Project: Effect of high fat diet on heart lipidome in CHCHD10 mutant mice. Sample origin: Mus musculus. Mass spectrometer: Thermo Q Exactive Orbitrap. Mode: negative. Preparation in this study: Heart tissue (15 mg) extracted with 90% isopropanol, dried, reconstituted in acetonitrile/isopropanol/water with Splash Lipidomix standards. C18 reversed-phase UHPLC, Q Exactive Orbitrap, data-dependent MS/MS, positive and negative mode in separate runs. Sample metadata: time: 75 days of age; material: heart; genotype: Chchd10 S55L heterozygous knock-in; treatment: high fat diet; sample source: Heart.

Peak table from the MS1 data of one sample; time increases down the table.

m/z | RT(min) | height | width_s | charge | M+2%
947.5056 | 10.45 | 1.1e5 | 14 | 1 | -
925.5238 | 10.49 | 4.3e5 | 14 | 1 | 15
492.3469 | 10.49 | 3.3e5 | 11 | 1 | 5
635.4121 | 10.49 | 5.5e4 | 10 | 1 | -
865.5051 | 10.66 | 1.5e5 | 11 | 1 | 18
951.5392 | 10.85 | 1.0e5 | 12 | 1 | 18
579.3616 | 10.87 | 2.4e5 | 11 | 1 | 31
589.3906 | 10.87 | 1.6e5 | 11 | 1 | 7
543.3847 | 10.87 | 1.1e5 | 11 | 1 | -
729.3839 | 10.89 | 5.0e4 | 10 | - | -
605.3775 | 10.91 | 4.7e5 | 10 | - | -
615.4061 | 10.91 | 3.3e5 | 11 | 1 | 6
569.4004 | 10.91 | 1.9e5 | 11 | 1 | 7
683.3939 | 10.91 | 9.3e4 | 12 | 1 | 12
767.4888 | 10.93 | 2.8e5 | 11 | 1 | 12
841.5049 | 11.12 | 2.1e5 | 11 | 1 | 14
605.4077 | 11.24 | 7.0e4 | 10 | 1 | -
624.4262 | 11.24 | 6.2e4 | 13 | 1 | -
658.4125 | 11.26 | 1.6e5 | 11 | 1 | 10
631.3933 | 11.26 | 5.4e4 | 11 | - | -
867.5210 | 11.26 | 5.2e4 | 10 | 1 | -
945.4895 | 11.49 | 5.0e5 | 11 | 1 | 15
764.5520 | 11.49 | 2.3e5 | 10 | 1 | 15
1013.4774 | 11.49 | 1.1e5 | 11 | 1 | 16
1030.4670 | 11.49 | 8.3e4 | 11 | 1 | 16
885.4918 | 11.49 | 7.7e4 | 14 | 1 | 15
961.4640 | 11.49 | 5.7e4 | 11 | 1 | 19
1081.4658 | 11.49 | 5.0e4 | 10 | 1 | 17
443.2483 | 11.64 | 7.6e4 | 15 | - | -
743.4890 | 11.85 | 1.5e5 | 16 | 1 | 12
899.5317 | 11.87 | 7.1e4 | 13 | 1 | 21
793.5046 | 11.95 | 3.9e5 | 11 | 1 | 14
867.5207 | 11.95 | 1.5e5 | 11 | 1 | 18
927.5397 | 11.95 | 6.9e4 | 16 | 1 | 18
876.4818 | 11.95 | 5.4e4 | 12 | 1 | 57
854.5000 | 11.97 | 3.7e5 | 11 | 1 | 17
604.4631 | 12.01 | 1.0e5 | 12 | 1 | 9
949.5235 | 12.03 | 9.1e4 | 12 | 1 | 20
819.5207 | 12.10 | 8.8e4 | 12 | 1 | 19
880.5159 | 12.14 | 8.7e4 | 14 | 1 | 26
905.5214 | 12.24 | 7.9e4 | 12 | 1 | 18
889.4631 | 12.28 | 5.1e4 | 12 | 1 | -
905.4794 | 12.30 | 1.6e5 | 11 | 1 | 15
827.4630 | 12.30 | 8.4e4 | 9 | 1 | 33
922.4691 | 12.30 | 7.6e4 | 10 | 1 | -
899.4622 | 12.30 | 6.7e4 | 10 | 1 | 19
967.4501 | 12.30 | 4.9e4 | 9 | 1 | -
837.4916 | 12.32 | 5.1e5 | 11 | 1 | 14
854.4805 | 12.32 | 2.3e5 | 10 | 1 | 11
973.4665 | 12.32 | 6.9e4 | 10 | 1 | -
632.3963 | 12.34 | 5.4e4 | 9 | 1 | -
616.4628 | 12.36 | 6.7e4 | 15 | 1 | -
846.5887 | 12.40 | 5.8e4 | 13 | 1 | 13
843.5203 | 12.46 | 1.1e5 | 11 | 1 | 19
830.5000 | 12.56 | 5.5e5 | 13 | 1 | 16
852.4816 | 12.59 | 7.7e4 | 15 | 1 | -
869.5359 | 12.63 | 9.7e4 | 12 | 1 | 17
470.1986 | 12.71 | 8.4e4 | 14 | 1 | -
383.1903 | 12.71 | 7.4e4 | 10 | 1 | -
538.1862 | 12.71 | 6.5e4 | 12 | 1 | -
236.1058 | 12.71 | 5.6e4 | 17 | - | -
461.1455 | 12.71 | 5.6e4 | 10 | 1 | 38
856.5147 | 12.73 | 1.1e5 | 17 | - | -
949.5089 | 12.73 | 9.7e4 | 12 | 1 | 14
634.8826 | 12.73 | 5.5e4 | 17 | 1 | 34
444.1067 | 12.75 | 5.1e4 | 11 | 1 | 92
618.4786 | 12.77 | 1.6e5 | 12 | 1 | 7
283.2648 | 12.77 | 1.4e5 | 16 | 1 | -
872.5470 | 12.85 | 9.9e4 | 26 | 1 | 17
574.4523 | 12.85 | 5.5e4 | 11 | 1 | -
1370.7827 | 12.87 | 6.3e4 | 11 | 1 | 37
855.5062 | 12.87 | 4.9e4 | 11 | - | -
795.5204 | 12.89 | 1.6e5 | 12 | 1 | 16
806.5004 | 13.02 | 1.7e5 | 17 | 1 | -
922.5630 | 13.06 | 3.8e5 | 11 | 1 | 18
990.5503 | 13.06 | 7.2e4 | 14 | 1 | 17
887.5082 | 13.08 | 8.1e4 | 11 | 1 | 17
857.5206 | 13.12 | 4.4e5 | 12 | 1 | 15
717.4729 | 13.12 | 5.9e4 | 12 | 1 | -
925.5238 | 13.14 | 3.5e5 | 16 | 1 | 16
947.5055 | 13.14 | 8.6e4 | 16 | 1 | -
845.5363 | 13.16 | 6.4e4 | 12 | 1 | 20
1167.7033 | 13.20 | 2.6e5 | 14 | 1 | 25
633.4088 | 13.20 | 9.2e4 | 12 | - | -
660.4279 | 13.22 | 3.2e5 | 12 | 1 | 8
643.4376 | 13.22 | 6.6e4 | 12 | 1 | -
798.5311 | 13.24 | 1.1e5 | 15 | 1 | 16
848.5468 | 13.28 | 3.7e5 | 14 | 1 | 16
634.4121 | 13.28 | 3.3e5 | 12 | 1 | 9
607.3932 | 13.28 | 8.9e4 | 11 | 1 | 35
916.5345 | 13.28 | 6.1e4 | 15 | 1 | 18
907.5382 | 13.28 | 6.0e4 | 14 | 1 | 18
617.4219 | 13.28 | 6.0e4 | 11 | 1 | -
1151.7085 | 13.30 | 4.4e5 | 11 | 1 | 24
1219.6953 | 13.32 | 7.3e4 | 12 | 1 | 32
793.5044 | 13.34 | 7.1e4 | 14 | 1 | -
761.5470 | 13.34 | 5.1e4 | 12 | - | -
645.5115 | 13.37 | 5.2e4 | 11 | 1 | -
784.4942 | 13.39 | 3.4e5 | 12 | 1 | 14
852.4820 | 13.39 | 5.0e4 | 12 | 1 | -
951.5393 | 13.47 | 7.5e4 | 17 | 1 | 20
856.5157 | 13.47 | 6.3e4 | 14 | - | -
743.4887 | 13.49 | 6.7e4 | 23 | 1 | -
1193.7188 | 13.51 | 1.1e5 | 14 | 1 | 29
822.5323 | 13.53 | 4.0e5 | 12 | 1 | -
890.5210 | 13.53 | 6.1e4 | 15 | 1 | -
821.5359 | 13.55 | 1.7e5 | 13 | - | -
733.5214 | 13.59 | 5.2e4 | 12 | 1 | -
1177.7234 | 13.61 | 2.3e5 | 13 | 1 | 28
1474.8295 | 13.61 | 2.2e5 | 13 | 1 | 35
863.5073 | 13.61 | 4.9e4 | 12 | 1 | -
795.5197 | 13.63 | 4.6e5 | 13 | 1 | 20
915.5522 | 13.65 | 1.5e5 | 12 | 1 | 18
1034.5367 | 13.65 | 8.0e4 | 12 | 1 | 22
904.5127 | 13.65 | 7.5e4 | 14 | 1 | 20
652.4571 | 13.65 | 7.4e4 | 12 | 1 | -
966.5493 | 13.67 | 2.3e5 | 12 | 1 | 23
892.5338 | 13.67 | 1.5e5 | 12 | 1 | 19
841.5365 | 13.67 | 8.3e4 | 13 | 1 | 19
983.5385 | 13.67 | 7.1e4 | 11 | 1 | 15
960.5212 | 13.67 | 6.3e4 | 12 | 1 | -
888.5331 | 13.67 | 6.1e4 | 11 | - | -
883.5325 | 13.71 | 4.1e5 | 17 | 1 | 9
901.5445 | 13.75 | 3.1e5 | 13 | 1 | 18
557.4581 | 13.75 | 6.3e4 | 21 | 1 | -
745.5040 | 13.77 | 4.9e5 | 13 | 1 | 12
949.5076 | 13.77 | 1.4e5 | 12 | 1 | -
966.4970 | 13.77 | 6.3e4 | 12 | 1 | -
905.4785 | 13.77 | 6.1e4 | 12 | 1 | -
837.4912 | 13.79 | 1.9e5 | 12 | 1 | -
813.4917 | 13.79 | 5.3e4 | 13 | 1 | -
1017.4960 | 13.79 | 5.2e4 | 12 | 1 | 27
854.4813 | 13.81 | 9.9e4 | 12 | - | -
924.5777 | 13.81 | 9.9e4 | 12 | 1 | 17
834.5090 | 13.83 | 1.8e5 | 12 | 1 | 19
719.5358 | 13.85 | 3.2e5 | 13 | 1 | 12
787.5234 | 13.85 | 5.8e4 | 13 | 1 | 31
722.4991 | 13.87 | 6.4e4 | 14 | 1 | -
743.4890 | 13.89 | 8.2e4 | 13 | 1 | -
916.5321 | 13.93 | 8.0e4 | 17 | 1 | 29
848.5461 | 13.95 | 5.5e5 | 23 | 1 | -
907.5362 | 13.95 | 3.3e5 | 13 | 1 | 17
924.4836 | 13.99 | 1.3e5 | 11 | 1 | -
941.4745 | 13.99 | 6.0e4 | 13 | 1 | -
856.4966 | 14.01 | 4.8e5 | 11 | 1 | 11
907.4941 | 14.01 | 3.4e5 | 11 | 1 | 14
829.4793 | 14.01 | 1.6e5 | 12 | - | -
901.4774 | 14.01 | 1.2e5 | 12 | 1 | 18
975.4804 | 14.01 | 1.2e5 | 10 | 1 | -
969.4644 | 14.01 | 7.8e4 | 11 | 1 | -
869.4926 | 14.01 | 7.4e4 | 10 | 1 | -
923.4669 | 14.01 | 6.8e4 | 12 | - | -
870.4361 | 14.01 | 6.6e4 | 8 | 1 | -
892.4791 | 14.01 | 5.6e4 | 13 | - | -
1544.0418 | 14.01 | 4.9e4 | 11 | 1 | -
855.4788 | 14.03 | 9.4e4 | 11 | - | -
723.4618 | 14.03 | 8.6e4 | 16 | - | -
897.4667 | 14.03 | 6.8e4 | 12 | 1 | -
760.4932 | 14.05 | 3.0e5 | 14 | 1 | -
992.4694 | 14.05 | 6.6e4 | 12 | 1 | -
588.4671 | 14.07 | 3.0e5 | 15 | 1 | 7
891.4799 | 14.07 | 1.1e5 | 13 | - | -
828.4809 | 14.07 | 1.1e5 | 13 | - | -
830.4828 | 14.07 | 8.7e4 | 13 | - | -
871.5507 | 14.11 | 6.3e4 | 11 | - | -
806.4985 | 14.13 | 5.8e5 | 14 | 1 | 20
950.5140 | 14.15 | 7.1e4 | 20 | - | -
830.5270 | 14.15 | 6.1e4 | 8 | - | -
1017.4936 | 14.15 | 5.9e4 | 21 | - | -
813.5383 | 14.17 | 2.7e5 | 14 | - | -
762.5403 | 14.17 | 1.6e5 | 12 | 1 | -
1575.1108 | 14.17 | 7.3e4 | 9 | - | -
685.5244 | 14.17 | 7.1e4 | 12 | 1 | -
735.5218 | 14.17 | 6.0e4 | 11 | - | -
798.5304 | 14.19 | 3.1e5 | 15 | 1 | 13
1062.5040 | 14.19 | 9.0e4 | 15 | 1 | -
1140.4932 | 14.19 | 8.5e4 | 19 | 1 | -
1001.5111 | 14.19 | 6.5e4 | 16 | - | -
959.5371 | 14.21 | 5.9e5 | 15 | 1 | 16
1027.5248 | 14.21 | 2.5e5 | 17 | 1 | 17
988.5391 | 14.21 | 1.2e5 | 13 | 1 | 57
949.5080 | 14.21 | 1.1e5 | 19 | - | -
1089.4899 | 14.21 | 9.4e4 | 15 | 1 | 62
1080.5378 | 14.21 | 8.0e4 | 13 | - | -
1044.5130 | 14.21 | 5.2e4 | 19 | - | -
958.5222 | 14.23 | 3.2e5 | 14 | - | -
932.5203 | 14.23 | 2.9e5 | 15 | 1 | 42
1078.5233 | 14.23 | 2.4e5 | 15 | - | -
1026.5093 | 14.23 | 1.6e5 | 15 | - | -
994.5224 | 14.23 | 1.5e5 | 13 | 1 | -
1095.5124 | 14.23 | 1.1e5 | 19 | 1 | -
975.5157 | 14.23 | 6.9e4 | 12 | - | -
926.5323 | 14.25 | 3.6e5 | 10 | 1 | 21
1004.5187 | 14.25 | 3.1e5 | 15 | 1 | 24
1072.5053 | 14.25 | 2.1e5 | 14 | 1 | 19
1020.4920 | 14.25 | 1.2e5 | 13 | 1 | 108
1000.5044 | 14.25 | 1.1e5 | 16 | - | -
218.6425 | 14.25 | 1.1e5 | 12 | - | -
1576.1153 | 14.25 | 7.1e4 | 12 | 1 | -
1094.4942 | 14.25 | 7.0e4 | 17 | - | -
